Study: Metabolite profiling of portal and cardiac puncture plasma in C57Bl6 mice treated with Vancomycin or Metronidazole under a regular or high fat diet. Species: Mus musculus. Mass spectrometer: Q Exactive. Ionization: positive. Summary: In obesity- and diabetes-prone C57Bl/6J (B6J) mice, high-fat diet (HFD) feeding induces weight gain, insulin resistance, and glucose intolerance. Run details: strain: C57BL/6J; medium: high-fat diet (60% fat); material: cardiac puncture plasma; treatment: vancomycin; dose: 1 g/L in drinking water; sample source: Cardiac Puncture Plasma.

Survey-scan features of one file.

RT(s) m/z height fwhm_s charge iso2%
21 140.999 2.4e6 1 - -
21 104.106 4.4e5 1 - -
21 72.080 1.9e5 2 - -
21 199.216 2.2e6 2 1 10
21 144.137 2.2e6 2 1 -
21 242.257 2.1e6 2 1 -
21 171.185 2.0e6 2 1 3
21 240.242 1.6e6 2 1 -
21 141.138 9.9e5 2 1 -
21 118.122 6.9e5 2 - -
21 117.138 6.7e5 4 - -
21 101.119 6.2e5 2 1 -
21 284.205 5.8e5 6 - -
21 111.091 5.4e5 2 - -
21 186.195 5.3e5 3 1 -
21 130.158 4.4e5 2 - -
21 216.242 4.2e5 2 1 -
21 102.124 4.0e5 1 - -
21 88.075 3.9e5 3 - -
21 116.106 3.8e5 5 - -
21 118.064 3.8e5 5 - -
21 212.211 3.7e5 2 - -
21 187.216 3.6e5 2 1 7
21 212.073 3.2e5 3 - -
21 187.179 3.1e5 2 1 -
21 244.273 2.9e5 2 1 -
21 118.085 2.9e5 2 - -
21 87.091 2.7e5 2 - -
21 157.169 2.7e5 2 - -
21 146.153 2.7e5 2 - -
21 232.118 2.6e5 1 - -
21 188.211 2.5e5 2 1 -
21 184.180 2.5e5 2 1 -
22 102.131 2.8e5 2 - -
22 328.230 2.2e5 4 - -
22 240.179 1.1e6 12 1 -
23 75.099 1.8e6 3 - -
23 114.091 2.7e5 68 - -
23 86.096 4.1e5 5 - -
25 196.153 6.0e5 24 1 -
25 186.980 1.9e5 62 - -
25 135.101 4.1e5 15 - -
25 144.981 6.6e5 11 1 54
25 296.043 6.4e5 17 1 -
26 103.130 5.9e5 1 - -
26 100.075 2.2e5 17 - -
27 103.130 4.7e5 5 - -
28 184.985 5.0e5 64 1 -
29 173.200 9.2e5 3 - -
30 130.060 2.8e5 7 - -
32 130.060 3.0e5 2 - -
36 135.101 3.3e5 52 - -
36 130.060 3.3e5 4 - -
37 130.060 3.3e5 1 - -
44 74.096 1.9e6 3 - -
44 85.039 1.8e5 17 - -
47 79.021 8.8e5 25 - -
47 74.096 1.6e6 4 - -
50 74.096 1.3e6 2 - -
51 74.096 1.1e6 1 - -
51 85.039 2.3e5 8 - -
52 74.096 1.1e6 1 - -
52 79.021 8.2e5 35 - -
55 223.987 4.3e5 35 - -
55 173.077 3.8e5 19 1 -
56 168.122 3.5e5 26 - -
58 177.038 6.7e5 4 - -
59 194.065 5.1e5 7 1 -
60 398.784 2.1e5 6 - -
61 266.031 2.0e5 7 - -
61 396.786 2.3e5 6 - -
61 154.049 2.0e5 7 1 -
62 211.111 4.4e5 6 1 -
64 250.986 1.3e6 19 - -
64 250.036 5.6e5 7 1 4
64 168.122 4.4e5 28 - -
66 369.349 1.6e6 7 1 -
67 74.096 8.3e5 8 - -
67 151.096 2.0e6 51 1 1
68 283.173 1.8e5 76 - -
69 300.199 3.9e5 75 - -
70 131.533 3.4e5 1 - -
70 111.020 2.5e5 10 - -
71 473.955 2.2e5 5 - -
72 241.002 6.9e5 8 - -
73 74.096 7.7e5 1 - -
74 212.148 2.0e5 59 1 -
75 74.096 8.0e5 7 - -
76 195.122 2.7e6 72 1 -
77 144.981 4.9e5 1 - -
77 146.980 3.4e5 1 - -
78 296.043 3.4e5 11 1 -
78 130.060 5.7e5 22 - -
78 256.174 4.2e5 74 - -
78 85.039 2.8e5 26 - -
78 173.077 2.7e5 7 1 -
79 239.147 9.2e5 74 - -
80 85.039 2.6e5 3 - -
80 217.103 2.8e5 7 - -
81 116.984 6.2e5 3 - -
81 140.106 2.5e5 62 - -
81 74.096 7.4e5 2 - -
84 510.786 2.2e5 7 - -
84 213.936 1.8e5 7 - -
84 312.885 8.3e5 7 - -
84 74.096 7.1e5 3 - -
84 506.790 4.5e5 7 - -
84 508.788 4.3e5 7 - -
84 308.889 3.0e5 7 - -
84 409.837 2.6e5 7 - -
84 504.792 2.4e5 7 - -
84 188.957 1.8e5 2 - -
84 605.740 1.8e5 7 - -
84 310.887 9.0e5 7 - -
84 114.986 8.1e5 7 - -
84 314.883 2.7e5 7 - -
84 116.984 8.3e5 4 - -
85 111.020 1.9e5 14 - -
87 74.096 4.6e5 4 - -
90 76.732 2.8e5 5 - -
90 773.267 2.1e5 5 1 31
90 736.581 3.7e5 5 1 -
90 295.225 1.2e6 6 1 -
90 319.224 9.9e5 5 1 3
90 293.209 4.4e5 5 1 -
90 161.132 4.2e5 7 - -
90 311.219 3.7e5 5 1 -
90 74.096 3.7e5 9 - -
90 768.570 3.3e5 5 1 -
90 687.565 3.2e5 5 1 14
90 279.193 3.1e5 6 1 -
90 696.587 3.0e5 5 1 -
90 772.266 2.8e5 5 - -
90 688.596 2.7e5 7 1 -
90 243.209 2.5e5 7 1 -
90 706.607 2.2e5 5 1 20
90 303.229 2.0e5 6 - -
90 698.249 1.8e5 4 1 33
91 367.333 9.1e5 8 1 30
91 383.328 6.8e5 15 - -
91 663.567 3.6e5 6 1 12
91 277.214 3.5e5 8 1 -
91 175.147 2.8e5 7 1 -
91 149.132 2.3e5 7 1 -
91 301.214 2.3e5 6 - -
91 666.613 8.8e5 7 - -
91 76.733 3.6e5 5 - -
91 693.622 2.6e5 6 - -
92 532.437 7.1e5 5 1 -
92 147.116 2.7e5 7 - -
92 515.410 2.7e5 5 - -
92 339.287 2.6e5 5 - -
92 777.225 2.6e5 4 1 34
92 219.173 3.4e5 5 1 -
92 684.197 2.4e5 5 - -
92 682.534 2.1e5 5 1 -
92 369.373 2.0e5 7 - -
92 680.474 2.3e6 5 1 12
92 610.179 7.1e5 4 1 36
92 658.536 6.8e5 5 1 -
92 636.551 6.8e5 5 1 -
92 702.206 5.9e5 3 1 46
92 634.535 5.5e5 5 - -
92 660.551 4.9e5 5 1 -
92 667.617 4.6e5 7 - -
92 776.224 3.4e5 4 - -
92 638.567 3.3e5 5 1 -
92 698.603 3.1e5 5 1 17
92 610.535 2.6e5 5 1 -
92 684.549 2.4e5 4 1 -
92 626.210 2.0e5 4 1 -
92 73.715 1.8e5 4 - -
92 612.552 1.8e5 5 1 -
93 662.566 1.9e5 5 - -
93 536.162 1.2e6 4 1 29
93 628.189 7.1e5 4 1 45
93 638.332 4.1e5 5 1 10
93 621.305 3.5e5 5 - -
93 516.424 2.9e5 5 - -
93 708.505 2.3e5 5 - -
93 384.332 2.2e5 15 - -
93 635.539 2.0e5 5 - -
94 371.098 1.0e6 4 1 17
94 554.172 7.1e5 3 1 30
94 409.181 2.6e5 4 1 24
95 391.281 1.2e6 4 1 -
95 447.344 5.5e5 4 1 -
95 419.313 5.3e5 4 1 -
95 682.357 5.1e5 5 1 10
95 423.344 3.8e5 5 1 -
95 72.701 3.4e5 5 - -
95 371.313 3.3e5 4 1 -
95 549.301 2.3e5 4 - -
95 488.391 2.2e5 6 1 -
95 72.700 1.8e5 5 - -
95 531.271 6.6e5 4 1 -
95 223.062 4.7e5 5 - -
95 363.250 4.3e5 4 1 -
95 445.117 2.0e5 5 1 -
95 548.298 5.0e5 4 - -
95 393.203 4.6e5 4 1 -
95 202.016 2.4e5 3 - -
96 475.376 4.1e5 5 1 -
96 745.510 3.1e5 4 - -
96 463.128 2.7e5 4 1 -
96 377.226 5.5e5 4 1 11
96 461.396 3.0e5 4 - -
96 447.381 3.1e5 5 1 -
96 297.080 2.6e5 4 - -
96 448.398 2.3e5 4 1 -
96 474.376 2.1e5 4 - -
96 407.349 1.9e5 4 - -
97 420.329 8.3e5 4 1 -
97 431.349 5.3e5 4 1 -
97 86.096 4.3e5 1 - -
97 353.118 4.0e5 4 - -
97 403.230 3.0e5 4 1 -
97 405.370 2.8e5 5 1 -
97 788.280 1.9e5 4 1 -
97 172.114 2.3e6 5 1 5
97 558.396 7.7e5 4 1 8
97 144.981 2.7e5 1 - -
97 746.504 2.2e5 5 1 -
97 130.060 2.1e5 5 - -
97 432.329 1.5e6 4 1 5
97 415.303 1.3e6 4 1 -
97 544.382 7.8e5 4 1 -
97 518.367 5.2e5 4 1 -
97 281.245 4.8e5 6 - -
97 446.345 3.4e5 4 - -
97 460.360 2.9e5 4 - -
97 718.467 1.7e6 3 1 11
97 337.141 7.1e5 3 1 12
97 204.086 6.2e5 6 - -
97 251.045 3.6e5 3 - -
97 413.287 3.5e5 4 1 -
97 345.254 2.8e5 3 1 -
97 535.321 2.8e5 2 1 -
97 732.483 2.3e5 4 1 -
97 518.402 1.9e5 4 - -
97 705.455 1.9e5 4 - -
97 492.423 1.8e5 3 - -
98 556.271 8.2e5 3 1 -
98 149.023 7.1e5 5 1 -
98 220.135 5.7e5 3 - -
98 512.283 3.9e5 2 1 -
98 205.085 2.5e5 3 - -
98 313.141 2.2e5 3 - -
98 395.204 2.0e5 4 - -
98 502.334 1.5e6 3 1 -
98 516.350 9.5e5 4 1 -
98 430.313 9.1e5 3 1 -
98 343.151 8.0e5 3 1 -
98 279.157 7.2e5 3 1 -
98 172.169 5.5e5 3 - -
98 668.250 4.6e5 3 1 -
98 227.199 4.2e5 8 1 -
98 590.386 4.0e5 3 - -
98 477.391 2.9e5 6 1 -
98 489.208 2.9e5 3 1 -
98 414.225 2.7e5 3 1 -
98 716.452 2.7e5 3 - -
98 397.292 2.6e5 4 1 -
98 171.137 2.4e5 4 - -
98 467.225 2.1e5 3 - -
98 163.074 2.0e6 3 1 -
98 182.080 1.7e6 3 1 -
98 506.236 1.6e6 3 1 6
98 445.365 8.0e5 7 1 -
98 404.298 7.1e5 3 1 -
98 299.256 6.1e5 5 1 -
98 150.054 6.0e5 3 - -
98 790.524 5.1e5 3 1 -
98 418.314 3.0e5 3 - -
98 353.136 2.4e5 3 - -
98 618.416 2.3e5 5 1 -
98 222.096 2.3e5 7 - -
98 401.287 2.2e5 4 - -
98 690.436 1.2e6 3 1 10
98 321.164 8.1e5 3 1 9
98 116.052 6.9e5 4 - -
98 199.168 6.2e5 4 1 -
98 390.282 3.6e5 3 - -
98 360.178 3.4e5 3 - -
98 387.271 3.1e5 3 - -
98 289.235 2.8e5 3 - -
98 402.282 2.6e5 3 - -
98 294.204 2.0e5 3 - -
98 446.236 1.9e5 2 - -
98 156.137 1.8e5 3 - -
99 531.405 2.6e6 3 1 4
99 704.452 4.9e5 3 - -
99 164.033 4.4e5 3 - -
99 297.240 4.0e5 5 - -
99 269.098 3.3e5 3 - -
99 416.297 3.1e5 2 1 -
99 504.278 2.5e5 2 - -
99 562.356 2.2e5 4 1 -
99 459.381 1.8e5 4 - -
99 604.437 1.8e5 5 - -
99 776.508 2.1e6 3 1 11
99 748.477 6.9e5 4 1 -
99 341.350 5.7e5 4 - -
99 762.492 5.6e5 3 1 -
99 442.168 4.6e5 3 1 -
99 504.351 4.0e5 5 1 -
99 443.309 3.2e5 3 1 -
99 269.246 3.1e5 4 - -
99 576.372 2.9e5 4 - -
99 376.266 2.9e5 3 - -
99 604.402 2.9e5 3 - -
99 490.371 2.8e5 3 - -
99 688.420 1.9e5 3 - -
99 521.418 1.8e5 5 - -
99 662.406 8.3e5 3 1 -
99 446.307 8.0e5 5 1 -
99 676.420 6.6e5 3 1 -
99 648.390 4.0e5 4 1 -
99 373.256 2.7e5 3 - -
99 476.355 2.3e5 5 - -
99 734.462 2.0e5 5 - -
99 207.173 2.0e5 5 - -
99 487.323 1.9e5 3 - -
99 734.270 1.9e5 4 1 -
99 469.386 1.9e5 4 - -
99 223.168 8.9e5 4 1 -
99 264.052 8.0e5 3 - -
99 184.096 7.4e5 3 - -
99 578.256 4.0e5 5 1 -
99 225.183 2.7e5 6 - -
99 251.199 2.5e5 6 - -
99 461.361 1.9e5 6 - -
100 279.230 5.9e5 8 - -
100 436.339 1.8e5 3 - -
100 221.152 6.9e5 4 1 -
100 303.229 6.0e5 3 1 -
100 385.344 5.8e5 4 1 -
100 559.380 3.1e5 4 - -
100 463.375 3.0e5 4 - -
100 455.297 2.3e5 3 - -
100 490.335 1.6e6 4 1 6
100 666.613 9.6e5 4 1 -
100 473.308 8.8e5 4 - -
100 135.116 4.4e5 4 - -
100 165.090 4.3e5 4 - -
100 634.375 3.2e5 4 1 -
100 250.036 3.0e5 3 - -
100 590.422 3.0e5 4 - -
100 189.163 2.3e5 3 - -
101 285.092 3.0e5 5 - -
101 476.319 1.4e6 5 1 6
101 459.292 1.1e6 3 - -
101 223.987 6.7e5 5 - -
101 161.132 5.5e5 3 - -
101 545.366 4.2e5 4 - -
101 614.239 2.9e5 4 - -
101 205.194 1.9e5 3 - -
101 175.147 4.6e5 3 - -
101 147.116 3.9e5 3 - -
101 121.100 3.2e5 4 - -
101 383.364 2.8e5 2 - -
101 441.282 2.7e5 4 - -
101 149.132 2.6e5 4 - -
101 257.224 2.2e5 2 - -
101 502.241 1.0e6 4 1 -
101 243.209 4.4e5 3 - -
101 219.209 2.6e5 3 - -
101 92.336 2.6e5 3 - -
102 391.282 1.5e6 3 1 -
102 467.259 1.4e6 3 1 -
102 373.271 7.2e5 3 1 -
102 355.261 2.5e5 2 - -
102 203.178 1.8e5 3 - -
102 553.332 2.5e6 3 1 7
102 513.339 2.5e6 4 1 6
102 576.407 1.8e6 4 1 8
102 517.334 1.4e6 4 - -
102 562.391 1.4e6 4 1 8
102 634.447 8.6e5 4 1 -
102 313.319 4.3e5 5 - -
102 489.322 3.5e5 4 - -
102 413.214 3.3e5 8 - -
102 546.361 3.0e5 5 - -
102 271.203 2.2e5 3 - -
102 413.250 9.3e5 3 1 -
102 396.238 7.0e5 2 1 -
102 539.316 5.4e5 3 1 -
102 325.250 3.8e5 3 - -
102 453.243 2.9e5 2 - -
102 500.327 2.9e5 4 - -
102 335.234 2.8e5 3 - -
102 180.101 2.4e5 4 - -
102 418.276 2.3e5 4 - -
102 527.355 2.2e5 4 - -
102 620.431 2.1e5 4 - -
102 606.345 2.0e5 3 - -
102 458.271 6.8e5 2 1 -
102 409.328 3.2e5 2 - -
103 317.193 8.5e5 5 1 -
103 274.199 4.1e5 8 - -
